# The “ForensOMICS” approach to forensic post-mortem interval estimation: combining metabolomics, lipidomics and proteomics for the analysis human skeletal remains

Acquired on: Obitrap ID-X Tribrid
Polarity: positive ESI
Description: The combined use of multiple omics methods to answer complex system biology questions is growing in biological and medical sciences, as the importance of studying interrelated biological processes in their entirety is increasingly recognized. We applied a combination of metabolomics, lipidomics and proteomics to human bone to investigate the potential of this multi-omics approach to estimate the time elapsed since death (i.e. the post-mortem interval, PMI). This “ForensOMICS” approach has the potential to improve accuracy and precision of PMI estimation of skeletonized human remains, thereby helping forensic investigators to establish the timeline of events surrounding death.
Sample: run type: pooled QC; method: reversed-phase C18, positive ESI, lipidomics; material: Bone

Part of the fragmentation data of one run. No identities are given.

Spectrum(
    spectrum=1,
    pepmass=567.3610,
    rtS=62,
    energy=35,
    mz=np.array([89.0597,119.8797,133.0852,164.9207,177.1124,207.9536]),
    RelativeIntensity=np.array([100.0,44.9,59.4,56.2,47.2,46.0])
)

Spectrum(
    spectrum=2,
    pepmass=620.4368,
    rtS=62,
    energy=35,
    mz=np.array([87.0440,89.0595,133.0855,177.1111,183.0486,233.1894,277.2161,465.8206,484.4781,603.4092,620.4401]),
    RelativeIntensity=np.array([15.2,37.5,34.4,12.2,11.8,24.8,24.8,12.4,12.9,29.6,100.0])
)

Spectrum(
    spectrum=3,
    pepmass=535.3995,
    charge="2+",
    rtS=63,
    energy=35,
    mz=np.array([103.5791,114.0170,118.0411,119.4089,132.3541,133.0854,136.9603,150.7606,163.6844,173.4582,173.4677,181.1743,195.5581,209.4770,239.1430,452.3236,749.9184,932.5016,933.4343]),
    RelativeIntensity=np.array([4.5,6.3,5.5,5.8,6.7,17.8,6.6,6.6,7.3,100.0,17.1,8.1,7.8,9.1,8.5,9.1,9.4,9.4,10.5])
)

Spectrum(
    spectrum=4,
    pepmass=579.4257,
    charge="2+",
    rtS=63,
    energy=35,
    mz=np.array([110.2795,112.7812,122.4789,133.0855,142.2852,142.4897,155.7485,163.9464,164.9201,173.4560,173.4658,177.1120,203.2360,221.1385,232.0430,352.7327,499.3894,864.8204,1047.6655]),
    RelativeIntensity=np.array([10.7,10.7,11.5,27.5,13.5,13.9,14.5,16.9,16.6,100.0,94.9,26.0,15.5,18.1,15.4,17.4,18.3,20.9,20.8])
)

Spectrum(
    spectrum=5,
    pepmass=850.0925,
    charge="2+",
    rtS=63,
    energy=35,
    mz=np.array([148.9709,173.4633,176.3663,194.7241,282.8628,444.2576,647.1809]),
    RelativeIntensity=np.array([7.2,100.0,8.8,8.0,10.7,12.6,10.3])
)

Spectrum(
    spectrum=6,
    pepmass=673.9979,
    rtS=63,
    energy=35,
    mz=np.array([89.0594,96.9752,116.9793,133.0856]),
    RelativeIntensity=np.array([79.9,20.5,23.6,100.0])
)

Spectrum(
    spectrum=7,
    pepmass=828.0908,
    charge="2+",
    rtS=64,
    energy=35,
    mz=np.array([162.5150,170.9750,173.4616,266.7296,319.4889,413.6500,464.3450,917.6061,1447.0956,1462.9502]),
    RelativeIntensity=np.array([6.0,5.8,100.0,6.9,6.1,6.7,7.2,7.1,7.3,10.5])
)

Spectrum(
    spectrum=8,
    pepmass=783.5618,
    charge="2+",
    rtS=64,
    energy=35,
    mz=np.array([146.9433,158.6516,173.4541,173.4636,193.5436,220.8256,426.1508,494.1394,552.1131,704.6368,1522.0455,1548.2410]),
    RelativeIntensity=np.array([4.6,5.3,21.7,100.0,5.7,6.3,6.2,6.8,8.2,7.2,9.2,8.0])
)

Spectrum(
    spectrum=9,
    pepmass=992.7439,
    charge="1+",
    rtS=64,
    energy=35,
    mz=np.array([102.8719,169.8134,180.1698,198.9789,270.9095,394.3560,427.3160,510.2919,735.7036]),
    RelativeIntensity=np.array([44.7,75.4,69.4,62.0,77.3,82.2,72.2,90.3,100.0])
)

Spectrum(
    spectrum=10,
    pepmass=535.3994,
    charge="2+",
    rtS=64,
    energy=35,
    mz=np.array([111.3621,111.9439,117.2583,122.7509,133.0854,173.4527,173.4603,173.5550,177.1116,182.1017,194.5129,199.1241,205.1346,210.0182,221.1381,226.9454,273.6401,279.9334,315.7486,324.7021,370.6068,397.9891,406.7486,482.2244,516.6321,560.8045,596.3860,721.8202,870.6638,916.2722,919.5605,1052.3828,1061.1772]),
    RelativeIntensity=np.array([6.0,6.0,6.4,5.6,48.3,13.6,100.0,7.6,18.5,7.0,7.3,7.7,7.4,6.9,9.4,8.7,8.6,9.5,9.0,8.2,11.8,8.5,15.4,9.0,9.8,9.5,8.9,11.7,9.2,10.8,11.0,9.0,9.4])
)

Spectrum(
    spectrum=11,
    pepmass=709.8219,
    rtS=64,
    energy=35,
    mz=np.array([87.0442,89.0600,133.0861,148.8276,177.1124,300.8964,384.1469,616.6611]),
    RelativeIntensity=np.array([46.1,100.0,50.0,31.7,47.5,33.4,35.6,35.9])
)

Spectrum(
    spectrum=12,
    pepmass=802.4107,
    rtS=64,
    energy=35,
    mz=np.array([107.9866,129.0088,133.0849,143.1668,169.1750,300.0996,300.1216,368.3544,505.7239,550.4214]),
    RelativeIntensity=np.array([53.6,62.6,51.9,66.0,76.1,72.4,71.5,79.0,93.1,100.0])
)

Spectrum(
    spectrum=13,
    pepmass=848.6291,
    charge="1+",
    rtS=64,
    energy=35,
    mz=np.array([90.9509,100.0361,114.9068,130.1600,144.0222,294.1042,446.9153,448.0919,466.2763,615.8838,734.0806]),
    RelativeIntensity=np.array([43.4,54.5,54.9,70.4,67.9,81.4,94.6,79.0,78.4,93.8,100.0])
)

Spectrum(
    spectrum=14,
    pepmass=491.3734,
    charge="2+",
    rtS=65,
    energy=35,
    mz=np.array([108.2832,108.9200,110.7772,133.0854,156.0274,161.6943,166.0531,173.4579,173.4670,173.9391,217.2308,220.9341,230.1801,256.0710,288.9210,308.7987,385.6461,493.3125,944.2814]),
    RelativeIntensity=np.array([6.9,5.8,6.0,17.5,7.6,7.3,7.9,100.0,17.8,8.4,8.2,15.2,11.3,9.8,21.4,9.5,10.2,21.3,16.9])
)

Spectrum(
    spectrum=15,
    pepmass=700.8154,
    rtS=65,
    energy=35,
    mz=np.array([89.0601,116.8358,133.0860,177.1127,249.8918,651.6223]),
    RelativeIntensity=np.array([100.0,29.5,65.0,49.7,33.8,37.2])
)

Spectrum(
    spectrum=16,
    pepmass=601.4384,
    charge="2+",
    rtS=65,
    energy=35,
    mz=np.array([111.1236,117.2696,129.4528,133.0855,147.1777,147.7380,147.8497,154.0600,164.9201,170.0150,173.4622,177.1121,184.1452,185.3440,263.3376,279.9301,353.5949,382.7941,419.1097,419.7260,499.7590,712.6083]),
    RelativeIntensity=np.array([7.3,8.7,6.8,27.3,7.8,9.1,8.6,8.6,14.8,8.9,100.0,12.2,8.7,8.9,11.6,10.6,10.3,10.6,10.9,10.8,11.3,10.8])
)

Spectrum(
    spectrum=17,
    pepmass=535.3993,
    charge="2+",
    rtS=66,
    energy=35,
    mz=np.array([121.2256,127.8774,129.7632,133.0857,133.1795,133.6287,134.4230,146.8905,159.3233,173.4547,173.4637,177.1117,188.5167,221.1370,252.9842,258.0378,258.7917,563.1108,1000.7889]),
    RelativeIntensity=np.array([12.6,14.4,13.5,42.5,14.1,14.4,15.4,14.2,15.4,40.1,100.0,19.4,16.6,24.2,18.0,16.6,17.7,22.5,21.9])
)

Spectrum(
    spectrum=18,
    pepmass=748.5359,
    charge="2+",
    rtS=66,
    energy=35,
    mz=np.array([133.5540,148.6566,148.6639,149.1265,154.3299,156.4173,158.6848,162.9519,164.1249,173.4593,177.1120,192.1289,235.5664,237.5865,243.2248,266.6057,296.1683,328.5170,401.7893,511.3580,695.0457,736.4354,959.5837,1234.4961,1255.8871,1313.5227]),
    RelativeIntensity=np.array([6.2,7.5,7.1,7.1,7.3,7.1,7.3,6.6,7.9,100.0,7.4,8.1,8.7,9.1,9.2,9.1,8.8,8.5,8.8,10.8,11.3,23.0,9.0,10.6,10.4,9.6])
)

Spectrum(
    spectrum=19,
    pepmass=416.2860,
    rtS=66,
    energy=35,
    mz=np.array([81.0637,81.9797,126.9401,141.0652,150.9368,215.9695,322.0025,402.3032]),
    RelativeIntensity=np.array([80.1,91.1,83.3,94.3,87.1,87.8,93.8,100.0])
)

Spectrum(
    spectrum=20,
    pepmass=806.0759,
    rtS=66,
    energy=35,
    mz=np.array([89.0593,126.1672,133.0856,135.1426,161.0962,177.1125,220.0598,359.6624,424.9677,751.5157]),
    RelativeIntensity=np.array([71.3,36.9,100.0,39.8,38.2,56.6,47.5,54.1,48.5,57.9])
)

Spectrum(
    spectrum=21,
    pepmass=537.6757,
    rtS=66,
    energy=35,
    mz=np.array([80.1119,80.9797,83.9060,89.0593,133.0857,150.1592,163.0254,199.1389,239.9422,310.1694,371.3021,398.2064,463.4815,476.9140]),
    RelativeIntensity=np.array([61.4,67.2,74.4,100.0,74.8,68.1,75.0,70.7,72.9,79.3,64.9,70.3,78.5,81.8])
)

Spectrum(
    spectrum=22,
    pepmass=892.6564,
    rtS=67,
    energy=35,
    mz=np.array([95.0167,108.8772,132.9547,133.0854,337.2230,537.6033]),
    RelativeIntensity=np.array([51.9,75.4,63.8,75.0,100.0,97.5])
)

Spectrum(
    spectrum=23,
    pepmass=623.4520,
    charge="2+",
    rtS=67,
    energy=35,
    mz=np.array([114.5106,120.2279,122.2390,122.4804,133.0855,133.6942,149.2676,158.7868,159.6419,160.1172,161.1061,161.4450,173.4571,173.4665,187.2847,311.8149,358.2581,375.8224,390.8823,625.3901,777.2991,783.2800,840.8108,845.2898]),
    RelativeIntensity=np.array([8.2,8.0,7.6,11.7,15.4,8.6,10.1,9.9,9.5,9.7,9.3,10.1,100.0,48.2,12.8,12.6,13.3,12.7,12.7,28.6,12.6,12.0,13.6,15.2])
)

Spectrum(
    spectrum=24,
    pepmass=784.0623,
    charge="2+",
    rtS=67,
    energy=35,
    mz=np.array([149.3429,152.2947,170.6110,170.6916,173.4575,173.4667,184.8068,193.3064,196.1082,773.8453,1453.0071,1519.6902,1521.0635]),
    RelativeIntensity=np.array([18.0,16.2,18.3,18.4,100.0,47.3,17.8,20.9,18.0,23.1,25.7,23.8,36.4])
)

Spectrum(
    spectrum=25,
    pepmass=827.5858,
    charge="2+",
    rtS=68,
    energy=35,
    mz=np.array([139.1820,141.1369,157.8032,159.2171,173.4617,188.2890,196.4191,197.8558,198.7459,227.1911,246.1422,522.6800,789.0534,961.1209,1222.3009,1276.9126,1314.1222,1439.5964]),
    RelativeIntensity=np.array([6.2,7.0,7.8,6.4,100.0,7.0,7.1,6.9,6.5,7.0,8.0,8.3,7.9,8.5,8.3,9.1,10.3,9.5])
)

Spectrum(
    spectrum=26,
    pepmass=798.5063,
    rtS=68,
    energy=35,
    mz=np.array([87.9700,146.0059,196.2397,308.6822,650.6774]),
    RelativeIntensity=np.array([43.5,71.0,70.7,81.8,100.0])
)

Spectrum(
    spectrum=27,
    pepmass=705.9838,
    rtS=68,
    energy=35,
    mz=np.array([89.0597,133.0864,177.1129,202.8858,297.6952,378.8230,400.4429,496.4721,512.0800,593.8155,628.8472]),
    RelativeIntensity=np.array([100.0,71.6,72.9,58.5,51.0,53.6,53.6,56.3,62.6,58.3,62.0])
)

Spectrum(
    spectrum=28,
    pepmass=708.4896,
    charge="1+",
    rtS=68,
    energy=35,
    mz=np.array([89.0599,110.0868,126.0494,133.0866,164.9215,164.9533,227.2016,277.2170,327.0802,334.6795,383.1436,415.2388,439.2063,495.2698,527.8112,551.3311,553.4161,607.3948,613.3049,636.5291,663.4591,708.4983]),
    RelativeIntensity=np.array([25.2,17.2,17.6,19.8,18.4,17.3,44.9,19.8,38.5,17.3,29.9,18.5,53.4,88.5,19.0,36.5,17.1,22.9,17.5,18.7,78.6,100.0])
)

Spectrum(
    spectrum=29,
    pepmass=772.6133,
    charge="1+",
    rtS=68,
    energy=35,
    mz=np.array([87.0438,89.0595,139.9583,178.8644,188.0458,359.8414,712.4321,743.2677]),
    RelativeIntensity=np.array([37.4,84.7,62.6,81.4,90.7,96.9,100.0,88.3])
)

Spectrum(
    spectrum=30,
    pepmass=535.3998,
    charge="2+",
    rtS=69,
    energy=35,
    mz=np.array([102.5059,110.2866,118.6836,122.8579,131.4857,133.0225,133.0854,136.3444,142.8837,147.3344,147.3423,147.3533,147.3625,147.3728,147.3821,161.2658,173.4581,177.1119,180.6910,213.9862,221.1376,237.0744,279.0976,338.8968,386.8243,406.7512,492.1825,553.2966]),
    RelativeIntensity=np.array([11.2,12.1,11.7,13.6,15.3,13.4,80.7,12.2,14.6,12.2,19.7,31.0,42.8,21.9,15.4,14.7,100.0,39.6,15.0,16.4,28.7,13.4,14.6,18.9,15.7,22.6,15.8,16.6])
)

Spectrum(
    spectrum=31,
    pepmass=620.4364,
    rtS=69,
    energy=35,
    mz=np.array([87.0438,89.0595,92.9412,121.0644,133.0856,164.9198,170.2199,177.1116,277.2154,514.5019,523.4971,601.9717,603.4093,620.4405]),
    RelativeIntensity=np.array([22.3,26.6,12.7,17.0,23.9,13.4,12.1,15.6,24.2,12.3,14.5,15.8,33.7,100.0])
)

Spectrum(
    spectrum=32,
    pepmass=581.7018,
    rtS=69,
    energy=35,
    mz=np.array([89.0595,133.0856,188.2209,230.0280,286.3268,546.6838]),
    RelativeIntensity=np.array([93.6,100.0,63.2,67.7,74.0,70.3])
)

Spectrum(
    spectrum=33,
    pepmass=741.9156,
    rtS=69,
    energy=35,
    mz=np.array([85.9527,87.1167,88.9220,89.0594,90.0330,99.1250,121.8952,123.9274,137.1430,154.9053,268.8027,414.7360,597.4088]),
    RelativeIntensity=np.array([39.8,32.7,34.8,52.3,33.7,42.3,54.9,52.2,59.6,60.1,100.0,79.1,86.4])
)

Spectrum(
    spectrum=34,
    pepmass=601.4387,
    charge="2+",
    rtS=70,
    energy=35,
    mz=np.array([114.7538,116.2118,130.6392,132.1739,133.0854,170.0927,173.4610,175.4661,177.1117,184.5968,193.7008,217.8987,245.9294,312.4480,343.3807,369.8016,383.7110,417.2599,508.6950]),
    RelativeIntensity=np.array([5.3,5.9,6.0,6.1,44.3,7.8,100.0,7.2,15.3,7.3,8.3,9.9,8.2,11.1,9.2,9.8,10.4,11.5,10.0])
)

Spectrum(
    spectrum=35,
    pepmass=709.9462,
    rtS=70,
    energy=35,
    mz=np.array([87.0443,89.0600,111.0726,133.0862,161.8084,177.1123,571.7226,608.3974]),
    RelativeIntensity=np.array([46.5,100.0,30.6,80.5,36.3,44.7,39.5,45.9])
)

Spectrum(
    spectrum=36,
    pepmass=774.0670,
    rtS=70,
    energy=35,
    mz=np.array([89.0593,93.0700,99.1042,106.0643,108.8573,133.0856,144.9706,327.0966,419.0246,525.2997,741.9460]),
    RelativeIntensity=np.array([83.7,25.6,27.9,28.3,28.9,100.0,39.5,49.7,55.4,50.2,51.5])
)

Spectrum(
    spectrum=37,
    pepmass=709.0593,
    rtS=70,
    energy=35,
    mz=np.array([89.0597,92.9740,110.0359,121.0651,227.2010,439.2050,495.2683,495.3676,523.9581,552.6060,663.4573]),
    RelativeIntensity=np.array([61.9,31.2,33.2,29.0,54.2,39.6,100.0,34.1,31.9,39.1,49.1])
)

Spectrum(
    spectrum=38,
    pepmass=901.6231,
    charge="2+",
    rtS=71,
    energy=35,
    mz=np.array([149.6724,155.9381,173.4526,173.4623,174.8242,205.5263,210.7797,326.1492,568.5397,835.6185,845.1210,1032.6875,1103.9077,1104.0406,1265.0189,1648.2969,1798.1663]),
    RelativeIntensity=np.array([4.7,5.3,13.5,100.0,5.4,5.2,6.0,5.9,8.0,8.2,7.6,6.5,7.1,7.4,6.7,7.6,8.1])
)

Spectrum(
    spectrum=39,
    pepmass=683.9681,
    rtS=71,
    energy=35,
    mz=np.array([85.1006,87.0983,89.0593,90.9200,99.0279,126.9499,133.0860,147.0884,168.1471,234.8353,254.1322,259.7615,286.8032,424.3655,575.6165,609.9909]),
    RelativeIntensity=np.array([52.4,50.6,100.0,51.1,51.3,53.4,79.6,49.6,53.4,48.9,60.5,54.0,61.6,55.3,51.4,55.3])
)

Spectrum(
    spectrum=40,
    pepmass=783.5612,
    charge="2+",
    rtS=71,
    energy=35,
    mz=np.array([141.4236,145.8154,172.2733,173.4616,189.4004,195.6744,195.9733,203.0858,259.9705,288.4399,294.3011,320.5808,340.2676,467.4201,507.1567,542.7018,609.9358,622.7907,897.1697,899.8727,1438.6122]),
    RelativeIntensity=np.array([4.7,4.2,4.3,100.0,4.7,4.1,4.5,4.7,5.4,5.4,6.2,6.1,6.0,5.5,5.0,5.8,5.7,5.6,5.3,6.7,6.6])
)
